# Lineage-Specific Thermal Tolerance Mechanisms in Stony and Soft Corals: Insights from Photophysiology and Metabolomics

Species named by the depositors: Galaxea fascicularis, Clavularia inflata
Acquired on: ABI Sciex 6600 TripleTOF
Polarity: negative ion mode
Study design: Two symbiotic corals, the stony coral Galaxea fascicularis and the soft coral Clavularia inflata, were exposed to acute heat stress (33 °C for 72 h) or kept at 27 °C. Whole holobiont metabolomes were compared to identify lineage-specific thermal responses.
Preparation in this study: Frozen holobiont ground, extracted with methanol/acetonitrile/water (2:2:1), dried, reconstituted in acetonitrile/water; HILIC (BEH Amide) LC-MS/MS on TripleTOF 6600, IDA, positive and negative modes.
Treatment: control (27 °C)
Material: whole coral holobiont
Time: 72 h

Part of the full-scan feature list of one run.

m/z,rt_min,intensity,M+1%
722.524,1.76,1.1e6,-
171.068,1.76,9.9e5,-
433.309,1.76,9.8e5,-
345.094,1.76,9.2e5,-
196.011,1.77,7.4e6,-
634.381,1.77,2.2e6,36
530.370,1.77,2.2e6,33
779.583,1.77,1.8e6,-
739.516,1.77,1.0e6,-
552.331,1.77,9.2e5,-
904.608,1.77,6.4e5,-
478.365,1.78,1.3e6,-
816.549,1.78,7.6e5,-
871.589,1.79,1.5e6,-
708.510,1.79,1.0e6,-
211.134,1.79,8.3e5,-
144.038,1.79,6.5e5,-
385.125,1.80,9.6e6,21
336.226,1.80,7.6e5,-
259.170,1.80,7.5e5,-
227.068,1.80,6.6e5,-
159.042,1.80,6.6e5,-
437.304,1.81,1.1e7,28
201.150,1.81,3.8e6,-
193.087,1.81,1.8e6,-
97.041,1.81,1.1e6,-
533.408,1.81,8.8e5,-
580.313,1.81,8.1e5,-
240.028,1.81,6.6e5,-
301.217,1.83,3.6e6,23
641.319,1.83,2.4e6,35
118.918,1.83,8.4e5,-
765.568,1.83,7.0e5,-
321.171,1.83,6.9e5,-
369.131,1.84,1.8e6,-
537.307,1.84,9.6e5,-
809.583,1.84,7.6e5,-
511.177,1.84,7.2e5,-
766.576,1.85,1.8e6,51
552.228,1.85,1.3e6,-
